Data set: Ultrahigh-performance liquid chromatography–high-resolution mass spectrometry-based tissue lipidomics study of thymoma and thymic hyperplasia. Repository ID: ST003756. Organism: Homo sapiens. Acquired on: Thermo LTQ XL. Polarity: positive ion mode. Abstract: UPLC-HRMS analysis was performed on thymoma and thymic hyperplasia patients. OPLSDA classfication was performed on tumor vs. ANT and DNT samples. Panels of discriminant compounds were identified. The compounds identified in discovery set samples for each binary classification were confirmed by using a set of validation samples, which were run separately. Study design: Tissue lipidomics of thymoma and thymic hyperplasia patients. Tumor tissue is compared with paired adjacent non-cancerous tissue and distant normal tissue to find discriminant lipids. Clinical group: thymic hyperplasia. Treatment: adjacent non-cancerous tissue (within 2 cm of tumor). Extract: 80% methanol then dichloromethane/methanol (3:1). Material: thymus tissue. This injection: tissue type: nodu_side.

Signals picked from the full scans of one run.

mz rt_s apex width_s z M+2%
844.674 899 4.7e3 13 1 -
198.737 899 4.5e3 11 - -
679.705 899 3.7e3 5 - -
963.794 899 3.1e3 7 - -
800.302 900 8.0e3 12 1 -
560.574 900 5.7e3 6 - -
623.642 900 5.1e3 7 - -
610.538 900 3.9e3 47 - -
228.195 900 3.3e3 51 - -
841.712 901 2.6e4 8 1 16
958.803 901 9.1e3 15 1 -
803.697 901 8.6e3 7 - -
818.661 901 5.4e3 5 - -
131.117 901 2.9e3 65 - -
940.794 902 3.9e4 13 1 17
652.658 902 9.0e3 8 1 -
808.700 902 4.1e3 51 - -
849.833 902 2.9e3 10 1 -
974.746 903 2.2e4 6 1 19
815.630 903 5.2e3 6 - -
894.693 903 3.9e3 5 - -
782.684 903 3.7e3 72 - -
989.810 903 2.9e3 12 - -
670.608 903 2.9e3 6 - -
604.599 905 6.0e3 9 - -
953.648 905 5.5e3 7 1 -
1019.637 905 3.7e3 8 - -
667.669 906 5.3e4 6 1 9
885.661 906 2.2e4 8 1 12
837.678 906 1.9e4 7 1 12
912.761 906 1.7e4 15 1 -
630.616 906 9.5e3 14 - -
198.740 906 5.1e3 8 - -
203.927 906 4.2e3 7 - -
827.677 906 4.2e3 4 2 -
686.198 906 2.9e3 48 - -
682.596 907 6.9e4 6 1 -
736.643 907 6.7e4 6 1 10
634.648 907 5.6e4 6 1 6
828.689 907 4.1e4 7 1 -
708.611 907 3.1e4 7 1 -
598.575 907 1.9e4 65 1 -
734.627 907 7.5e3 9 1 -
939.780 907 5.6e3 25 - -
776.267 907 5.3e3 17 - -
608.632 907 2.8e3 4 - -
762.658 908 1.3e4 8 1 -
805.808 908 1.0e4 8 1 -
906.771 908 9.0e3 8 - -
861.734 908 5.4e3 29 - -
178.037 908 5.0e3 35 - -
684.647 908 3.7e3 29 - -
687.554 908 3.6e3 29 - -
624.233 908 3.6e3 31 - -
838.707 908 3.1e3 8 - -
139.049 908 2.9e3 42 - -
596.595 909 3.1e4 58 1 -
746.626 909 7.7e3 37 1 -
482.952 909 5.0e3 4 2 -
631.619 909 3.7e3 16 - -
831.825 909 3.4e3 7 - -
976.814 909 3.4e3 24 - -
652.621 909 3.3e3 5 - -
532.542 910 7.7e3 6 - -
701.568 910 5.5e3 28 - -
951.801 910 4.1e3 15 - -
180.080 910 2.9e3 9 - -
196.848 911 1.1e4 12 - -
802.629 911 8.6e3 7 - -
273.493 911 6.6e3 19 - -
198.731 911 5.4e3 7 - -
964.794 911 4.4e3 37 1 -
158.081 911 2.9e3 47 - -
908.222 912 2.2e4 5 1 -
962.317 912 1.2e4 6 1 72
907.172 912 8.8e3 4 - -
938.777 912 8.4e3 26 - -
908.170 912 8.1e3 6 - -
910.284 912 7.9e3 5 - -
226.568 912 6.4e3 6 - -
198.729 912 4.5e3 11 - -
936.258 912 4.0e3 4 - -
933.267 912 3.7e3 4 - -
236.113 912 2.8e3 30 - -
103.812 913 3.5e4 6 - -
957.266 913 3.1e4 6 1 66
103.923 913 3.0e4 5 - -
104.034 913 2.6e4 5 - -
907.220 913 1.5e4 8 1 78
907.315 913 1.4e4 6 1 51
947.282 913 1.2e4 6 1 98
907.155 913 5.1e3 5 - -
226.818 913 5.1e3 6 2 -
908.357 913 5.0e3 6 - -
907.359 913 4.8e3 5 - -
227.067 913 4.8e3 6 - -
794.919 913 4.3e3 5 - -
907.105 913 4.3e3 4 - -
158.117 913 3.4e3 113 - -
965.624 913 3.2e3 9 - -
